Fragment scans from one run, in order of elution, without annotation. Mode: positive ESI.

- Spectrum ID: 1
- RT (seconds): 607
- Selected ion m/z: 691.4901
215.181;0.05
323.269;0.04
339.271;0.04
341.283;0.07
355.261;0.07
416.313;0.10
564.499;0.07
578.510;0.07
625.408;0.16
627.435;0.07
628.430;0.04
688.499;0.05
689.518;0.04
691.492;1.00

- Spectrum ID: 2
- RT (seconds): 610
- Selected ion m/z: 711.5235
269.251;0.02
414.302;0.01
436.283;0.01
454.294;0.04
455.303;0.01
474.339;0.01
578.508;0.01
598.447;0.01
635.493;0.02
636.511;0.01
708.179;0.01
709.163;0.02
709.542;0.01
711.522;1.00

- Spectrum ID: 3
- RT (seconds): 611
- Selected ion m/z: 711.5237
177.129;0.02
269.250;0.07
270.254;0.03
321.250;0.02
339.266;0.02
414.301;0.07
454.302;0.03
598.443;0.04
625.420;0.02
635.504;0.04
708.167;0.02
709.161;0.02
709.529;0.02
711.526;1.00

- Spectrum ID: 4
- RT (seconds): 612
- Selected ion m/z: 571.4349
264.270;0.09
267.231;0.06
283.259;0.03
284.298;0.10
311.296;0.07
334.236;0.20
486.260;0.03
532.506;0.03
550.518;0.08
552.540;0.04
568.565;0.10
569.416;0.04
569.562;0.05
571.434;1.00

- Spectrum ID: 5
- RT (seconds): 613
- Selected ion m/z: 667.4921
133.089;0.01
175.147;0.01
201.166;0.01
269.247;0.01
345.244;0.01
356.218;0.01
382.347;0.01
414.300;0.01
555.362;0.01
598.437;0.02
599.443;0.01
628.491;0.01
665.452;0.01
667.492;1.00

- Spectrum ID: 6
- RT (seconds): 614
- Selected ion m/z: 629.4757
223.065;0.01
345.233;0.01
355.070;0.01
356.075;0.01
517.352;0.01
585.527;0.01
625.387;0.01
626.397;0.14
627.398;0.05
629.476;1.00

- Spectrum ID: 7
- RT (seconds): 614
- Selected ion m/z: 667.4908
133.086;0.01
269.249;0.07
270.252;0.01
277.217;0.01
294.278;0.01
322.278;0.02
382.345;0.02
383.351;0.01
414.301;0.01
598.442;0.02
606.511;0.02
607.504;0.01
629.450;0.03
667.491;1.00

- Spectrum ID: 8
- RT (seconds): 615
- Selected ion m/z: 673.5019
321.258;0.01
339.267;0.01
414.301;0.02
592.520;0.01
593.528;0.01
629.373;0.02
630.373;0.01
669.418;0.02
670.343;0.01
670.422;0.27
671.426;0.09
671.521;0.01
673.502;1.00

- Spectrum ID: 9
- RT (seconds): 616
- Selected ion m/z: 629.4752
355.070;0.01
517.350;0.01
572.469;0.01
585.538;0.02
625.386;0.01
626.396;0.19
627.416;0.05
627.923;0.01
629.476;1.00

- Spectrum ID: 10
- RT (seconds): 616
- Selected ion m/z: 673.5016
201.166;0.01
417.239;0.01
590.507;0.01
629.375;0.06
630.374;0.03
631.375;0.01
669.423;0.04
670.421;0.43
670.512;0.02
671.427;0.13
673.501;1.00

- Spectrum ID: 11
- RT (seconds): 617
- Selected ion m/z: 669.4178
269.249;0.02
280.263;0.01
308.260;0.01
382.344;0.03
383.348;0.01
414.303;0.01
598.443;0.01
629.375;0.05
630.379;0.02
631.387;0.01
666.619;0.21
667.493;0.46
667.618;0.13
669.419;1.00

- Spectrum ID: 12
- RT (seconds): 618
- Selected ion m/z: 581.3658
95.089;0.01
243.119;0.01
252.272;0.01
269.252;0.01
270.285;0.01
452.360;0.02
453.365;0.01
457.367;0.01
524.506;0.02
566.517;0.01
578.411;0.01
578.487;0.01
579.428;0.01
581.366;1.00

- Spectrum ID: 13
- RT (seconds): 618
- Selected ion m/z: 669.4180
268.188;0.01
309.266;0.01
382.348;0.01
383.349;0.01
414.296;0.01
606.493;0.01
629.374;0.02
630.381;0.01
630.440;0.01
631.391;0.01
666.620;0.20
667.496;0.13
667.622;0.10
669.418;1.00

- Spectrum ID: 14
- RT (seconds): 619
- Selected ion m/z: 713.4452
215.184;0.02
252.160;0.02
321.257;0.02
339.269;0.07
414.301;0.13
415.305;0.03
474.339;0.02
592.532;0.04
683.498;0.03
710.525;0.09
711.480;0.05
711.537;0.13
711.812;0.07
713.445;1.00

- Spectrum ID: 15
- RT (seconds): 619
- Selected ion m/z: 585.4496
95.088;0.01
252.275;0.01
269.253;0.01
270.278;0.01
453.367;0.01
473.330;0.01
524.504;0.02
566.509;0.01
581.361;0.01
582.370;0.19
583.373;0.06
583.474;0.01
583.903;0.01
585.450;1.00

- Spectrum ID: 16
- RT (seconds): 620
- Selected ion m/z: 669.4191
308.257;0.01
322.270;0.01
339.269;0.02
372.305;0.01
382.353;0.01
414.302;0.02
592.530;0.01
629.362;0.02
666.618;0.19
667.365;0.01
667.493;0.04
667.621;0.11
667.786;0.01
669.420;1.00

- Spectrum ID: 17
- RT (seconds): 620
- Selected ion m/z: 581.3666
252.269;0.01
269.249;0.03
270.251;0.01
452.366;0.03
453.361;0.01
579.434;0.02
581.366;1.00

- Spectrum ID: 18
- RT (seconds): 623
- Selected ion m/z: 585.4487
348.257;0.01
473.324;0.01
528.475;0.01
581.365;0.01
582.370;0.14
583.374;0.05
585.449;1.00

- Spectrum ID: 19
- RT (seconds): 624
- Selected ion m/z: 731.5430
80.951;0.01
283.265;0.01
284.270;0.01
419.257;0.01
420.255;0.01
592.527;0.01
612.457;0.02
613.467;0.01
699.499;0.01
700.502;0.01
728.544;0.01
729.606;0.01
731.543;1.00

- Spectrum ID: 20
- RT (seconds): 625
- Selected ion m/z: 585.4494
348.259;0.02
473.324;0.01
500.282;0.01
528.478;0.01
529.483;0.01
558.018;0.01
581.370;0.01
582.296;0.01
582.372;0.35
583.371;0.13
583.501;0.01
585.450;1.00

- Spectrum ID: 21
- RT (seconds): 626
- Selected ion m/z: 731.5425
284.269;0.01
309.280;0.01
419.250;0.01
592.528;0.01
612.467;0.04
613.460;0.02
670.423;0.01
679.530;0.01
699.494;0.01
701.508;0.01
728.559;0.01
729.417;0.01
729.557;0.01
731.544;1.00

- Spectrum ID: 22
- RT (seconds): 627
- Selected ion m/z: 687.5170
685.443;0.01
687.517;1.00

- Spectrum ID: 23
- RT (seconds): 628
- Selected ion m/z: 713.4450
245.158;0.03
309.260;0.06
310.264;0.02
337.254;0.05
355.265;0.06
356.271;0.03
412.289;0.03
430.294;0.04
474.341;0.02
652.501;0.04
673.477;0.11
674.482;0.16
675.489;0.04
713.443;1.00

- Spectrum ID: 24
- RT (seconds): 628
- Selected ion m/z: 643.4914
325.214;0.02
358.282;0.01
583.466;0.01
600.879;0.01
605.450;0.04
606.463;0.01
607.462;0.01
641.362;0.02
641.529;0.01
643.491;1.00

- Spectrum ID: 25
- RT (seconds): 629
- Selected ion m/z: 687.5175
684.530;0.01
685.434;0.01
685.550;0.01
687.518;1.00

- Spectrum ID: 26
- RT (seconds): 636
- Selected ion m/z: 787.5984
187.038;1.00
188.041;0.10
205.047;0.04
623.552;0.11
624.557;0.05
784.205;0.02
785.512;0.02
785.585;0.03
787.601;0.49

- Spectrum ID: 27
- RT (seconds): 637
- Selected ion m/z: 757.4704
697.540;0.05
698.536;0.02
699.492;0.04
701.510;0.02
702.516;0.03
719.520;0.02
720.536;0.03
754.512;0.02
754.768;0.02
755.498;0.02
757.470;1.00

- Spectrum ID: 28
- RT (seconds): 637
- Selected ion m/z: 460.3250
194.029;0.15
195.036;0.08
196.039;0.01
297.118;0.01
457.316;0.01
457.346;0.01
458.349;0.01
460.325;1.00

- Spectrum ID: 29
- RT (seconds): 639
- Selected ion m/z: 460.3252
90.978;0.01
194.028;0.15
195.035;0.08
196.038;0.01
460.325;1.00

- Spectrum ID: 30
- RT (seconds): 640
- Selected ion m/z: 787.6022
187.038;1.00
188.041;0.08
189.042;0.02
205.047;0.04
355.069;0.02
623.552;0.12
624.552;0.03
639.498;0.03
640.505;0.02
784.044;0.02
785.178;0.02
785.278;0.02
785.593;0.02
787.601;0.63

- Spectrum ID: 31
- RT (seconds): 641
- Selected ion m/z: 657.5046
294.203;0.01
323.269;0.02
341.286;0.02
416.317;0.03
417.318;0.02
590.510;0.01
655.495;0.08
655.577;0.01
657.507;1.00

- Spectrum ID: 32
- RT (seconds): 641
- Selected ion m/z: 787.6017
187.038;1.00
188.041;0.08
205.055;0.03
623.551;0.14
624.549;0.05
625.562;0.02
784.178;0.02
785.525;0.02
785.578;0.03
787.599;0.46

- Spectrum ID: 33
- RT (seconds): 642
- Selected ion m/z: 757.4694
216.923;0.02
474.344;0.03
639.493;0.09
640.505;0.02
702.512;0.04
703.507;0.02
754.554;0.02
755.535;0.02
757.472;1.00

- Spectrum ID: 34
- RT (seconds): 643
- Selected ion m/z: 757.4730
639.496;0.10
640.527;0.03
688.526;0.02
702.514;0.04
703.497;0.03
735.831;0.02
748.621;0.02
754.021;0.03
755.472;0.03
757.471;1.00

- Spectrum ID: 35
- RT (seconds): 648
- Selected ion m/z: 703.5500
133.086;0.03
355.072;0.07
401.244;0.03
417.239;0.06
419.254;0.26
420.257;0.07
439.275;0.03
700.471;0.03
701.510;1.00
703.548;0.73

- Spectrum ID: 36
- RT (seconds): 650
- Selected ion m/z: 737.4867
80.949;0.24
327.229;0.09
419.252;0.15
608.469;0.12
653.510;0.13
675.495;0.40
676.494;0.28
679.529;0.19
680.526;0.13
701.511;1.00
702.513;0.53
703.510;0.15
735.470;0.16
735.834;0.09

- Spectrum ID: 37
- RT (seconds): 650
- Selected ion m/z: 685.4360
683.613;0.01
685.436;1.00

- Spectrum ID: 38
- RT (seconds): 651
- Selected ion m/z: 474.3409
208.045;0.12
209.049;0.09
211.048;0.01
471.335;0.02
472.344;0.02
474.341;1.00

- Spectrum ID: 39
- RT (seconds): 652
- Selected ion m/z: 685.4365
685.436;1.00
685.535;0.01

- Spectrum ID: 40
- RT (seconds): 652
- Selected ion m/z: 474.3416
208.045;0.12
209.051;0.05
210.060;0.01
471.330;0.01
474.341;1.00

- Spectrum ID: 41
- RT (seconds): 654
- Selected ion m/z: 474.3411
208.044;0.14
209.051;0.06
210.051;0.01
474.341;1.00

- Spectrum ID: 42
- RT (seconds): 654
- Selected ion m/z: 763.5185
101.072;1.00
102.074;0.03
167.068;0.04
419.255;0.06
420.254;0.05
607.463;0.03
701.508;0.24
702.514;0.12
703.517;0.08
760.473;0.06
760.578;0.16
761.476;0.04
761.527;0.03
761.587;0.09

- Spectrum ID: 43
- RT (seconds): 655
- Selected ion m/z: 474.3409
208.044;0.15
209.051;0.07
210.053;0.01
474.341;1.00

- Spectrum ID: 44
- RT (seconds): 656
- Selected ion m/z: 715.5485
474.337;0.02
675.483;0.01
713.445;1.00
715.548;0.83

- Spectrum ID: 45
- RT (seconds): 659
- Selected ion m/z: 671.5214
76.042;0.01
149.134;0.02
177.128;0.02
213.165;0.01
243.213;0.01
252.160;0.01
323.272;0.05
341.284;0.09
342.288;0.01
416.316;0.15
417.320;0.04
607.461;0.01
669.419;0.79
671.523;1.00

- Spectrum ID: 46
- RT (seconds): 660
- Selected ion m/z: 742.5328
419.252;0.02
460.279;0.25
461.289;0.07
462.280;0.02
701.496;0.04
703.512;0.03
739.580;0.02
740.167;0.07
740.510;0.09
740.679;0.02
740.843;0.04
742.534;1.00

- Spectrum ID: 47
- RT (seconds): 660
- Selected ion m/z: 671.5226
76.042;0.01
175.148;0.01
187.152;0.02
320.221;0.01
323.274;0.07
324.278;0.02
341.285;0.13
342.288;0.02
416.316;0.20
417.320;0.06
418.327;0.01
669.420;1.00
669.561;0.02
671.522;0.96

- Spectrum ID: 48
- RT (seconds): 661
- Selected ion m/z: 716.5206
460.281;0.25
461.283;0.05
462.302;0.01
713.365;0.02
713.445;0.65
714.450;0.29
714.599;0.01
716.521;1.00

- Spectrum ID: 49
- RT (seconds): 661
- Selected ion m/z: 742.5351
216.926;0.03
460.277;0.20
461.289;0.07
474.344;0.03
475.340;0.03
607.460;0.03
615.492;0.12
701.511;0.14
702.517;0.05
703.538;0.04
740.170;0.15
740.504;0.21
740.843;0.06
742.535;1.00

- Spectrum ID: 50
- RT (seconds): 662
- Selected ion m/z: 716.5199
460.280;0.28
461.284;0.08
462.283;0.02
463.352;0.01
467.301;0.01
475.352;0.02
713.445;0.87
713.551;0.01
714.143;0.01
714.364;0.02
714.450;0.41
716.520;1.00

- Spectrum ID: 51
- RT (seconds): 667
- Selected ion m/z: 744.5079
451.227;0.04
460.279;0.15
581.370;0.03
615.509;0.04
616.505;0.03
701.498;0.04
740.843;0.05
741.175;0.05
741.564;0.09
742.154;0.04
742.457;0.04
742.534;0.48
744.508;1.00

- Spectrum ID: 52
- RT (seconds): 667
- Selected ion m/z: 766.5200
101.072;0.05
616.515;0.05
641.505;0.10
766.518;1.00

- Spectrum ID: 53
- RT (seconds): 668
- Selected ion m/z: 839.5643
165.092;0.03
495.260;0.03
668.536;0.03
669.404;0.03
757.468;0.04
758.504;0.04
801.505;0.04
836.560;0.27
837.064;0.33
837.564;0.18
839.566;1.00

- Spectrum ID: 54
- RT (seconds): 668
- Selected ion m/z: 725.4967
226.955;0.06
641.515;0.06
685.433;0.23
686.439;0.11
722.490;1.00
722.925;0.08
722.996;0.89
723.497;0.38
723.562;0.07
725.492;0.58

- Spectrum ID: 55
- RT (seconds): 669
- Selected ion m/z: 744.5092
460.295;0.04
615.488;0.05
701.532;0.04
713.438;0.06
740.835;0.04
741.570;0.08
742.541;0.26
744.506;1.00

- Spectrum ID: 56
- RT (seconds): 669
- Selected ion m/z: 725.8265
641.509;0.06
642.519;0.07
685.437;0.22
686.440;0.06
722.493;0.97
722.995;1.00
723.501;0.48
724.002;0.19
725.828;0.52

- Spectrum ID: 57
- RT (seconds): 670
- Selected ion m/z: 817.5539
87.045;0.02
158.964;0.03
277.219;0.05
669.424;0.04
670.420;0.03
704.547;0.04
757.488;0.02
801.491;0.03
814.553;0.24
815.052;0.30
815.554;0.16
816.046;0.10
817.554;1.00

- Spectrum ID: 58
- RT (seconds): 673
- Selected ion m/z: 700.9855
158.968;0.09
223.065;0.07
321.238;0.06
355.070;0.22
359.035;0.08
697.540;0.27
698.541;0.26
700.979;1.00

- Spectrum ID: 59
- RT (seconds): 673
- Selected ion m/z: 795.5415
451.231;0.03
581.368;0.02
625.384;0.03
669.420;0.03
713.451;0.05
714.443;0.03
730.529;0.03
792.532;0.25
793.037;0.34
793.541;0.23
793.634;0.02
794.036;0.05
795.541;1.00

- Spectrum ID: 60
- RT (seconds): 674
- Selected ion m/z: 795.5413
216.922;0.03
226.948;0.04
713.440;0.04
730.521;0.03
792.533;0.21
793.039;0.31
793.549;0.14
794.038;0.06
795.538;1.00

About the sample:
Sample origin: Homo sapiens
Acquired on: maXis
Preparation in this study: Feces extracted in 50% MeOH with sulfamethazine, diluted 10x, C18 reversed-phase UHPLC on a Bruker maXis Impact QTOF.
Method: C18 RP-UHPLC, Bruker maXis Impact
Extract: 50% methanol
Treatment: with buffer
Material: feces
Clinical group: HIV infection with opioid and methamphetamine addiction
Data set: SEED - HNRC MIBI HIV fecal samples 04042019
